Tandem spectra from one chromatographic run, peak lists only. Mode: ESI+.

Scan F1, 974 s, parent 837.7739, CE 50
strong | 110.072	120.081	129.102	487.411
medium | 541.668

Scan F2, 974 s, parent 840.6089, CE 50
strong | 467.186	524.247	553.309	637.326	654.361	749.442	767.448	768.445	772.419	813.414

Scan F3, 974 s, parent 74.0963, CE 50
strong | 74.096
medium | 46.065

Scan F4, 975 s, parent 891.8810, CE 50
strong | 654.352	767.439	769.415	820.494

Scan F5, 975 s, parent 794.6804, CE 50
strong | 84.081	86.096	90.885	109.145	110.071	142.897	233.142	243.054	581.342

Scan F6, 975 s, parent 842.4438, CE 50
strong | 419.663	494.289	523.093	637.343	654.361	667.342	767.445

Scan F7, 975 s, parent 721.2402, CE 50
strong | 654.360

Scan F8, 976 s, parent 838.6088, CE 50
strong | 110.071	120.081	228.419

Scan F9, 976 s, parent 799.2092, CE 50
strong | 524.246	525.258	579.175	593.719	595.203	603.032	654.356	767.449	768.452	792.189

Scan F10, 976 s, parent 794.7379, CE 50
strong | 101.891	110.071	120.082	297.919	405.419	422.110	430.756	454.832	610.533	765.513

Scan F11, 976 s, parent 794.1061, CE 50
strong | 86.096	110.072	124.987	154.991	171.850	441.653	694.368

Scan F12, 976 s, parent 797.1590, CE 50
strong | 467.188	553.308	654.359	655.368	767.443	768.445
medium | 466.278	693.384	749.438	772.428

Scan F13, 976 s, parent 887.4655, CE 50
strong | 884.487

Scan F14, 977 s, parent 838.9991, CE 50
strong | 110.071	120.081	129.102
medium | 100.881

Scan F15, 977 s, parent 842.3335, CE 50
strong | 524.240	539.045	553.311	654.356	767.440	828.954

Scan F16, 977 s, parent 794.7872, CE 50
strong | 839.829	850.623	5814.216

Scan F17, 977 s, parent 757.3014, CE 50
strong | 467.192	538.222	553.306	654.354	655.354	727.397
medium | 477.249	554.293	593.348	749.446

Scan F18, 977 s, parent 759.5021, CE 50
strong | 759.362	767.442

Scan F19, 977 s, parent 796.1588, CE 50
strong | 796.106	796.959	874.129	1252.519	2303.785	2838.415	3615.036	5220.241

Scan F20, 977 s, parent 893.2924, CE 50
strong | 524.243	538.214	654.358	767.443	804.437

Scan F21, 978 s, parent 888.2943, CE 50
strong | 110.071	129.103
medium | 94.320	120.080	168.473

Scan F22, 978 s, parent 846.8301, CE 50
strong | 536.289	654.363	767.442

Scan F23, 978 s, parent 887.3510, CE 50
strong | 110.071	120.081	129.103
medium | 93.045

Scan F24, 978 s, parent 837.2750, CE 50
strong | 110.071
medium | 91.866	105.081	206.051	320.678	433.173	449.271	539.253	557.500	634.608

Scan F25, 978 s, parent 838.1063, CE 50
strong | 94.357	110.071	520.204

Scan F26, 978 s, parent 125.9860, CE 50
strong | 73.005	84.960	108.044

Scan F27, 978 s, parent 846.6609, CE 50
strong | 525.242	655.369	729.628

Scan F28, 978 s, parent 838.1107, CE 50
strong | 110.071	210.389	228.433	232.239	674.817

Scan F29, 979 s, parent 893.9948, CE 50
strong | 441.434	553.311	654.353	699.640	718.864	767.452	865.718

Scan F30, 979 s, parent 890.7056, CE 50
strong | 400.164	467.192	553.310	654.356	655.362	749.441	767.447	768.453	820.484	866.504

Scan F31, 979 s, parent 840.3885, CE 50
strong | 654.359	767.451	791.407

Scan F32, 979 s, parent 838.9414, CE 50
strong | 110.071	129.103
medium | 88.664	120.081	129.709	162.405

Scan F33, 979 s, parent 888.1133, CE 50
strong | 110.071	129.102
medium | 122.926	129.041

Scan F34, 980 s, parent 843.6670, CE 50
strong | 479.274	508.292	524.242	654.358	767.436	775.438	820.475

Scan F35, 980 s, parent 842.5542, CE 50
strong | 637.345	767.435

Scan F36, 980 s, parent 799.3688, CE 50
strong | 654.355	655.349	726.186	749.446	777.450

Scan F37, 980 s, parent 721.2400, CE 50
strong | 462.213

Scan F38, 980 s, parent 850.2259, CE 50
strong | 410.926	474.247

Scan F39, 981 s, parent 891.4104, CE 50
strong | 467.185	553.310	554.295	654.357	655.360	749.440	767.442	768.447	820.487
medium | 772.426

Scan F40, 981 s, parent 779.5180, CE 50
strong | 418.269	459.713	505.500	519.264	586.286	611.001	635.709	645.972	652.885	757.968

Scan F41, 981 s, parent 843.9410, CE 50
strong | 654.363	726.660	767.453

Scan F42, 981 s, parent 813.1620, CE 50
strong | 429.881	526.205	529.803	537.668	537.759	629.607	685.012	734.400	769.682	774.377

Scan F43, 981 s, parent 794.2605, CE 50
strong | 629.785

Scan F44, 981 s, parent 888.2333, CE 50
strong | 110.071	120.081
medium | 129.103	482.139

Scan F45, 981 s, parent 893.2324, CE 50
strong | 417.217	553.311	577.351	654.357	733.420	767.445	772.932	866.944

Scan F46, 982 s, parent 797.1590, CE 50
strong | 467.188	553.311	637.330	654.356	749.439	767.443	768.437
medium | 524.251	538.223	655.359

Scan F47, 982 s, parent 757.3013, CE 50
strong | 467.188	538.227	636.846	654.360	655.357
medium | 400.160	405.172	553.309	595.332	637.996

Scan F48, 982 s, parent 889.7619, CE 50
strong | 524.255	746.395	767.451	862.385

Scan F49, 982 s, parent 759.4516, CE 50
strong | 410.379

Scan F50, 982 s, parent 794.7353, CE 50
strong | 98.615	110.071	115.296	129.102	356.522	543.727

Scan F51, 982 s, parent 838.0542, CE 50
strong | 110.071	138.096	142.573	152.580	222.471	228.428	243.886

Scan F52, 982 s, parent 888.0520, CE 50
strong | 110.071
medium | 120.081	129.102	183.578

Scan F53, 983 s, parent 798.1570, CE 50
strong | 726.849	792.430

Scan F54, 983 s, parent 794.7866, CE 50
strong | 94.331	110.072	115.751	130.383	228.433	384.386	773.451

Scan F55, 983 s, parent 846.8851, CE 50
strong | 654.358	721.121

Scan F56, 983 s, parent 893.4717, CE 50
strong | 440.330	654.356	726.347	742.407	767.440	820.492	875.480	888.364

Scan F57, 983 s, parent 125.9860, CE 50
strong | 61.017	84.960	108.044

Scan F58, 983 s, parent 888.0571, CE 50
strong | 110.072	120.081	129.102	159.826
medium | 348.879

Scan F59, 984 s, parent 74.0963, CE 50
strong | 74.096
medium | 46.065

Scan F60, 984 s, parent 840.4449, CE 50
strong | 407.210	644.748	654.360	767.446

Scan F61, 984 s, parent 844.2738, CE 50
strong | 654.367	767.446	773.417	775.428	841.415

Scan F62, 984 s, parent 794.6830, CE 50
strong | 84.080	98.556	108.050	110.071	125.466	200.422	228.432

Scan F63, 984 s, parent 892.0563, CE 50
strong | 595.329	650.358	654.358	767.439

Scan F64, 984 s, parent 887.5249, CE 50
strong | 110.071	120.081
medium | 112.024	129.102

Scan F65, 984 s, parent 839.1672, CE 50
strong | 743.475

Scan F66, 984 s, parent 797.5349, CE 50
strong | 467.190	553.310	654.362	749.438	767.444	768.443	772.427	772.926	791.397	794.913

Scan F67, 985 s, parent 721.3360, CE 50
strong | 543.915	687.695	717.764

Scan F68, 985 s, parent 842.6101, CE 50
strong | 453.212	497.220	528.257	637.337	654.364	703.387	767.441	839.461	840.396

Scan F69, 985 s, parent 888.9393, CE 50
strong | 110.071	120.081	129.103
medium | 97.077

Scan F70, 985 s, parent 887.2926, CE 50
strong | 110.071
medium | 94.121	120.081	129.103	136.076	189.064	614.399

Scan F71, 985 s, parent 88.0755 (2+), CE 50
strong | 70.065	88.076
medium | 41.728	42.459	43.018	50.477	68.380	94.770

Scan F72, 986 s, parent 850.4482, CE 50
strong | 767.442

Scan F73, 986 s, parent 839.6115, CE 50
strong | 110.071	120.081	129.103
medium | 227.999

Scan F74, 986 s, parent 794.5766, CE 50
strong | 93.028	106.891	110.071	410.693	467.569	594.672

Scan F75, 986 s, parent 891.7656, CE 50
strong | 642.338	654.359	753.420	767.447

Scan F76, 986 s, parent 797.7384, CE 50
strong | 471.275	524.242	538.823	593.334	636.846	654.361	655.364	678.375	749.445	767.442

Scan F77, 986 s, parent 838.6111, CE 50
strong | 110.071	120.081	129.102	404.872

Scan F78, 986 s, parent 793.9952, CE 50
strong | 101.348	110.071	110.563	228.433	427.679

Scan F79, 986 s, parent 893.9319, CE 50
strong | 636.850	654.356	656.356	729.413	767.441	791.409

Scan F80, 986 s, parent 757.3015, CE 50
strong | 466.280	553.317	637.340	654.357	668.372	728.922	749.440
medium | 484.282

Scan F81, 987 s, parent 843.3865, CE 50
strong | 467.188	476.256	637.324	654.362	655.359	767.438	772.426	836.179	843.397

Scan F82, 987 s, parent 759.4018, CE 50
strong | 459.311	658.371

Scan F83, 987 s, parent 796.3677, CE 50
strong | 654.352	767.451

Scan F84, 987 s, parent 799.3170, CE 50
strong | 463.447	767.452

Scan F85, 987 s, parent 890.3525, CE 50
strong | 467.191	553.309	654.360	767.441	768.443	866.497
medium | 484.287	546.258	772.421	820.484

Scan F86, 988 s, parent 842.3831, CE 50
strong | 611.336	654.365	655.368	767.448

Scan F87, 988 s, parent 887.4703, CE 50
strong | 688.854	709.833

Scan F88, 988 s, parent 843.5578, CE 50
strong | 441.193	612.381	654.366	767.445	827.448

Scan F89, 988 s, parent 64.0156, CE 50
strong | 50.290	51.692

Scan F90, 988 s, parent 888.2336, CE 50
strong | 110.071	129.103
medium | 108.525	118.723	133.798	228.414

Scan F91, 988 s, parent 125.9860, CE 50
strong | 58.675	64.452	84.960	94.535	108.045

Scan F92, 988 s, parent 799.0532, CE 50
strong | 445.805	554.300	727.369	772.419

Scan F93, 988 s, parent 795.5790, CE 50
strong | 84.081	86.097	110.071	218.928	319.237	593.977	636.034

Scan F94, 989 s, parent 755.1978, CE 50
strong | 107.932	258.775

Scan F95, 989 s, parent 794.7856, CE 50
strong | 84.082	110.071	162.211	551.194

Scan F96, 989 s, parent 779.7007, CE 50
strong | 813.956	1009.721	2164.696

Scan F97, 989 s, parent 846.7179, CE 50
strong | 640.348

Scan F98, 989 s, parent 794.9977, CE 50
strong | 84.081	86.096	96.962	110.071	644.435

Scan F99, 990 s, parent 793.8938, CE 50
strong | 83.381	105.683	117.842	302.658	361.467	434.948

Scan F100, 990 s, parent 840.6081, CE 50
strong | 436.221	553.310	637.341	654.361	655.359	749.444	767.452	818.435	820.481
medium | 668.385

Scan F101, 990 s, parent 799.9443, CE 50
strong | 654.348	673.036	767.444	782.889

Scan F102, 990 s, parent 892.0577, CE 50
strong | 467.191	553.307	654.361	655.372	767.444	772.421	875.597
medium | 534.165

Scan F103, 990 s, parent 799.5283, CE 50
strong | 623.604	654.354	767.445

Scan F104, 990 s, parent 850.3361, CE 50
strong | 570.309	615.078	654.354	767.439

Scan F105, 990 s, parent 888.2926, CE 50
strong | 110.071	120.082	151.977
medium | 124.866	136.074	216.104	555.309

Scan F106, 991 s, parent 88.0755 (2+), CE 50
strong | 70.065	88.076
medium | 43.018	54.520	119.931

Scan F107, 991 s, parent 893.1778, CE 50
strong | 412.223	417.880	495.223	637.325	654.359	724.373	767.442	866.528	882.156

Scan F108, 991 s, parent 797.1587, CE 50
strong | 467.189	553.311	654.354	655.365	656.373	749.441	767.440	768.440	772.421	795.426

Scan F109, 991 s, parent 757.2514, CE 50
strong | 467.192	497.213	524.243	538.224	553.313	654.359	739.409	742.396	749.456
medium | 621.347

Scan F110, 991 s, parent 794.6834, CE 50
strong | 110.071	205.870	606.003	722.928

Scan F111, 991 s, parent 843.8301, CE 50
strong | 414.224	654.360	767.444	772.418

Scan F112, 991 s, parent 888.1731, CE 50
strong | 110.071	120.081	129.102
medium | 116.999

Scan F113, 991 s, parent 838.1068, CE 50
strong | 110.071	277.274	359.414	478.225

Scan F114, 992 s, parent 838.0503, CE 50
strong | 110.071	129.101	140.029	153.094	167.894	361.841	508.886	541.205	619.627

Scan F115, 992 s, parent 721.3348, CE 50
strong | 484.962	495.245

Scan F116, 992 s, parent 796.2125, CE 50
strong | 487.773

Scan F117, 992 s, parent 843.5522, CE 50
strong | 447.711	476.270	693.377	767.441	768.444

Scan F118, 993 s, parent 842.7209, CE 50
strong | 530.562	651.339	654.356	767.445	772.420	772.933	840.118

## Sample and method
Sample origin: Homo sapiens (uninfected)
MS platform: Thermo Orbitrap Exploris 240
Sample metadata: material: red blood cells; treatment: vehicle (DMSO); time: 8 h; health: uninfected; chromatography: HILIC; Atlantis Premier BEH Z-HILIC (100 x 2.1mm, 1.7um)
Title: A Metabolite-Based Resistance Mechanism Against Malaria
